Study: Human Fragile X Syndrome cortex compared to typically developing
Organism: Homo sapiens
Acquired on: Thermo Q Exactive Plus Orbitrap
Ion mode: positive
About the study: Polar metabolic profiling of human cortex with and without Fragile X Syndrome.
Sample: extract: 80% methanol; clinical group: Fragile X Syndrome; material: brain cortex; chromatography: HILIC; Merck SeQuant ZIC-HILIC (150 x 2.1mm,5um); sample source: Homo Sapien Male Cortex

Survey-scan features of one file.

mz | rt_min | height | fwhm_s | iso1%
77.039 | 4.93 | 8.1e4 | 10 | -
340.393 | 4.93 | 7.2e4 | 23 | -
192.087 | 4.93 | 5.2e4 | 10 | -
125.071 | 4.95 | 5.9e5 | 14 | -
260.070 | 4.95 | 3.8e5 | 27 | -
143.082 | 4.95 | 3.2e5 | 14 | -
200.092 | 4.95 | 2.8e5 | 21 | -
284.143 | 4.95 | 2.0e5 | 31 | -
93.070 | 4.95 | 1.9e5 | 16 | -
156.077 | 4.95 | 1.7e5 | 34 | -
454.119 | 4.95 | 1.5e5 | 13 | -
192.102 | 4.95 | 1.4e5 | 16 | -
276.180 | 4.95 | 9.0e4 | 19 | -
124.059 | 4.95 | 8.0e4 | 16 | -
214.091 | 4.98 | 5.8e5 | 26 | -
132.066 | 4.98 | 4.8e5 | 17 | -
190.107 | 4.98 | 3.5e5 | 29 | -
166.081 | 4.98 | 2.9e5 | 7 | -
303.112 | 4.98 | 2.3e5 | 46 | -
214.099 | 4.98 | 1.7e5 | 19 | -
213.123 | 4.98 | 1.5e5 | 29 | -
283.128 | 4.98 | 1.3e5 | 30 | -
142.086 | 4.98 | 1.1e5 | 31 | -
108.045 | 4.98 | 1.1e5 | 14 | -
240.142 | 4.98 | 9.8e4 | 19 | -
89.060 | 4.98 | 8.3e4 | 16 | -
121.087 | 4.98 | 8.0e4 | 9 | -
246.145 | 5.00 | 4.2e5 | 34 | -
115.050 | 5.00 | 2.2e5 | 21 | -
245.077 | 5.00 | 1.4e5 | 13 | -
338.153 | 5.00 | 9.7e4 | 16 | -
232.169 | 5.00 | 5.9e4 | 10 | -
175.108 | 5.03 | 4.8e5 | 24 | -
105.066 | 5.03 | 3.6e5 | 17 | -
194.085 | 5.03 | 3.3e5 | 29 | -
122.081 | 5.03 | 2.6e5 | 16 | -
208.064 | 5.03 | 1.8e5 | 23 | -
114.128 | 5.03 | 1.7e5 | 13 | -
147.065 | 5.03 | 9.9e4 | 11 | -
145.069 | 5.03 | 9.3e4 | 9 | -
193.134 | 5.03 | 9.2e4 | 24 | -
401.250 | 5.03 | 8.1e4 | 16 | -
142.122 | 5.03 | 8.0e4 | 11 | -
286.958 | 5.03 | 7.8e4 | 13 | -
232.063 | 5.03 | 7.7e4 | 9 | -
256.263 | 5.03 | 6.9e4 | 9 | -
301.139 | 5.03 | 6.5e4 | 10 | -
255.145 | 5.05 | 6.3e5 | 24 | 20
281.113 | 5.05 | 6.2e5 | 23 | -
200.128 | 5.05 | 5.5e5 | 39 | 17
95.061 | 5.05 | 3.3e5 | 41 | -
229.082 | 5.05 | 1.1e5 | 20 | -
691.227 | 5.05 | 8.9e4 | 11 | -
211.200 | 5.05 | 7.9e4 | 24 | -
137.054 | 5.07 | 6.0e5 | 13 | -
144.138 | 5.07 | 1.4e5 | 31 | -
244.093 | 5.07 | 1.3e5 | 11 | -
131.163 | 5.07 | 8.0e4 | 14 | -
96.045 | 5.07 | 7.7e4 | 13 | -
126.066 | 5.10 | 4.4e5 | 17 | -
180.032 | 5.10 | 2.5e5 | 21 | -
240.109 | 5.10 | 2.4e5 | 19 | -
236.150 | 5.10 | 9.3e4 | 7 | -
100.112 | 5.12 | 6.2e5 | 83 | -
119.086 | 5.12 | 4.8e5 | 21 | -
205.119 | 5.12 | 3.9e5 | 36 | -
224.114 | 5.12 | 1.7e5 | 17 | -
146.027 | 5.12 | 1.6e5 | 21 | -
186.076 | 5.12 | 1.6e5 | 17 | -
120.102 | 5.12 | 1.5e5 | 19 | -
154.086 | 5.12 | 1.1e5 | 13 | -
95.024 | 5.12 | 9.6e4 | 17 | -
277.199 | 5.12 | 9.3e4 | 13 | -
84.081 | 5.14 | 4.2e5 | 20 | -
94.040 | 5.14 | 3.6e5 | 18 | -
203.103 | 5.14 | 1.7e5 | 27 | -
174.076 | 5.14 | 1.5e5 | 18 | -
253.118 | 5.14 | 1.4e5 | 23 | -
98.060 | 5.14 | 1.3e5 | 17 | -
269.124 | 5.14 | 1.1e5 | 14 | -
213.094 | 5.14 | 9.1e4 | 17 | -
286.237 | 5.14 | 7.3e4 | 11 | -
228.098 | 5.17 | 6.7e5 | 23 | -
137.035 | 5.17 | 4.8e5 | 10 | -
290.134 | 5.17 | 4.5e5 | 16 | -
160.025 | 5.17 | 4.2e5 | 26 | -
120.066 | 5.17 | 2.8e5 | 19 | -
263.168 | 5.17 | 2.3e5 | 27 | -
120.019 | 5.17 | 2.3e5 | 13 | -
200.054 | 5.17 | 1.9e5 | 18 | -
143.118 | 5.17 | 1.6e5 | 29 | -
296.062 | 5.17 | 1.6e5 | 24 | -
102.055 | 5.17 | 1.4e5 | 21 | -
101.041 | 5.17 | 1.3e5 | 10 | -
238.082 | 5.17 | 1.1e5 | 21 | -
311.040 | 5.17 | 1.1e5 | 23 | -
341.156 | 5.17 | 1.0e5 | 21 | -
282.116 | 5.17 | 1.0e5 | 24 | -
137.056 | 5.19 | 6.4e5 | 13 | -
162.076 | 5.19 | 6.2e5 | 24 | -
